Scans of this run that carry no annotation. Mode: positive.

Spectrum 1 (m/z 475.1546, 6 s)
{"peaks": [[96.920, 111], [107.963, 111], [139.905, 111], [213.052, 1000], [289.086, 500], [429.099, 111]]}

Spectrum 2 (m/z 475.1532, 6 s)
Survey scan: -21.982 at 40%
{"peaks": [[85.092, 105], [87.041, 105], [96.919, 105], [184.882, 184], [213.052, 1000], [230.911, 105], [289.086, 763], [457.271, 105]]}

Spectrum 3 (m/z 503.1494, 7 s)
{"peaks": [[96.919, 500], [123.943, 500], [139.918, 500], [147.067, 500], [164.923, 500], [213.050, 1000], [213.066, 500], [281.055, 1000], [317.070, 500], [317.085, 786]]}

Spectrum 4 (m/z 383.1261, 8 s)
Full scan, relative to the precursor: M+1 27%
{"peaks": [[46.064, 74], [57.072, 74], [71.086, 42], [96.922, 116], [121.026, 1000], [197.058, 147], [213.052, 189], [221.844, 74], [289.089, 726], [327.077, 116]]}

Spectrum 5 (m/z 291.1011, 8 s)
{"peaks": [[71.088, 175], [105.031, 525], [105.038, 175], [121.027, 1000], [121.094, 175], [185.986, 350], [197.050, 350], [197.064, 875], [213.060, 350], [245.118, 350]]}

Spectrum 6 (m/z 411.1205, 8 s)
{"peaks": [[95.086, 333], [121.024, 666], [121.035, 1000], [185.059, 333], [285.070, 333], [317.088, 1000], [327.066, 333], [393.326, 333], [394.344, 333]]}

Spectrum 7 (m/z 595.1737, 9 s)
{"peaks": [[107.968, 31], [121.027, 55], [123.937, 31], [213.048, 55], [281.039, 31], [355.054, 31], [355.070, 31], [409.079, 55], [409.107, 55], [595.178, 1000]]}

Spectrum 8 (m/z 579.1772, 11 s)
{"peaks": [[147.058, 571], [212.978, 571], [257.955, 571], [259.947, 571], [323.827, 571], [340.993, 571], [341.032, 571], [361.074, 571], [393.109, 1000], [400.974, 571]]}

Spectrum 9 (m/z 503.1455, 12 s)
{"peaks": [[107.966, 76], [121.026, 228], [133.083, 76], [147.051, 76], [269.877, 76], [281.053, 152], [317.083, 76], [341.025, 152], [409.099, 152], [503.146, 1000]]}

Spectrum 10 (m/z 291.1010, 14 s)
{"peaks": [[74.060, 500], [95.082, 1000], [105.032, 1000], [112.891, 500], [116.057, 500], [122.078, 500], [125.079, 500], [125.963, 500], [143.975, 1000], [274.204, 1000]]}

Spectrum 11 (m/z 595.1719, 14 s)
{"peaks": [[123.940, 1000], [281.838, 1000], [321.827, 1000], [409.093, 1000], [578.143, 1000]]}

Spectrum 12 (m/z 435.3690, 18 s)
{"peaks": [[98.981, 1000], [114.890, 286], [116.894, 286], [133.091, 500], [163.053, 286], [164.921, 286], [180.891, 286], [195.114, 286], [210.949, 286], [435.363, 1000]]}

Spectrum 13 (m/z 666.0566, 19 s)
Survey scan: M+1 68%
{"peaks": [[263.069, 16], [356.995, 16], [358.995, 16], [373.000, 16], [374.995, 16], [494.034, 24], [501.014, 24], [501.040, 64], [514.038, 33], [666.065, 1000]]}

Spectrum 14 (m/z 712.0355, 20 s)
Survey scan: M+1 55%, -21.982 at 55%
{"peaks": [[666.050, 250], [712.027, 1000]]}

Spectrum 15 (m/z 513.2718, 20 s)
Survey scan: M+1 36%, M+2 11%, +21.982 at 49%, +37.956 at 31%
{"peaks": [[89.056, 200], [99.060, 200], [133.086, 400], [177.119, 200], [307.108, 600], [323.101, 200], [328.211, 200], [401.129, 400], [457.201, 1000], [511.677, 600]]}

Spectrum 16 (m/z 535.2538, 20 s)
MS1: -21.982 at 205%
{"peaks": [[206.166, 62], [329.085, 1000], [332.758, 31], [383.250, 31]]}

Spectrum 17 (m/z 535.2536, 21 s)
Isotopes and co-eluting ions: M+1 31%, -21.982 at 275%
{"peaks": [[206.159, 46], [206.176, 93], [295.216, 46], [329.095, 1000], [507.293, 46]]}

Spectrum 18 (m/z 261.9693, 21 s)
{"peaks": [[59.988, 500], [87.041, 500], [88.017, 500], [116.046, 1000], [116.060, 1000]]}

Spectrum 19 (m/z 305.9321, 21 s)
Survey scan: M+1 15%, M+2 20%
{"peaks": [[111.118, 1000]]}

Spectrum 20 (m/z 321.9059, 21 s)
{"peaks": [[71.084, 1000]]}

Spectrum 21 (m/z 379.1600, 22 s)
{"peaks": [[57.071, 500], [267.020, 500], [267.031, 1000]]}

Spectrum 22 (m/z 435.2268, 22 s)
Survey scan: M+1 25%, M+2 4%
{"peaks": [[57.073, 400], [95.051, 200], [98.981, 200], [149.090, 400], [149.103, 200], [267.034, 800], [323.099, 1000], [379.134, 200], [379.156, 600]]}

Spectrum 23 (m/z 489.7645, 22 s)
{"peaks": [[489.304, 1000]]}

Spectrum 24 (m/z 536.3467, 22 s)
{"peaks": [[147.068, 259], [221.093, 129], [281.046, 1000], [329.072, 129], [329.095, 129], [330.108, 129], [341.012, 259], [415.032, 194], [435.222, 259], [491.280, 259]]}

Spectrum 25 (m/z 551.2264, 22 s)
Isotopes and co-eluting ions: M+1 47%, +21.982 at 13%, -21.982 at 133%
{"peaks": [[345.059, 1000], [551.234, 333]]}

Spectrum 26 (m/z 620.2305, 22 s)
{"peaks": [[535.222, 181], [535.241, 1000], [535.267, 181], [535.280, 181]]}

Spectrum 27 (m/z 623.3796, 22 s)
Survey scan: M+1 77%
{"peaks": [[511.279, 500], [567.304, 1000], [567.331, 500]]}

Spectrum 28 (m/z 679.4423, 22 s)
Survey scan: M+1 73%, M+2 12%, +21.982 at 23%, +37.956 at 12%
{"peaks": [[623.340, 500], [623.361, 1000], [623.386, 1000], [623.414, 500], [679.445, 500]]}

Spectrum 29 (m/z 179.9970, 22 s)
{"peaks": [[45.033, 83], [59.988, 334], [88.026, 1000], [91.058, 83], [116.055, 334], [138.099, 83], [165.091, 83]]}

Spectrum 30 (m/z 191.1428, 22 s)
{"peaks": [[42.031, 1000], [88.017, 500], [107.063, 1000]]}

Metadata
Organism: Homo sapiens
Instrument: ABI Sciex 6600 TripleTOF
Strain: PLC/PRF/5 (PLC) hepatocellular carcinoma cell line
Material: Cultured cells
Genotype: wild type
Run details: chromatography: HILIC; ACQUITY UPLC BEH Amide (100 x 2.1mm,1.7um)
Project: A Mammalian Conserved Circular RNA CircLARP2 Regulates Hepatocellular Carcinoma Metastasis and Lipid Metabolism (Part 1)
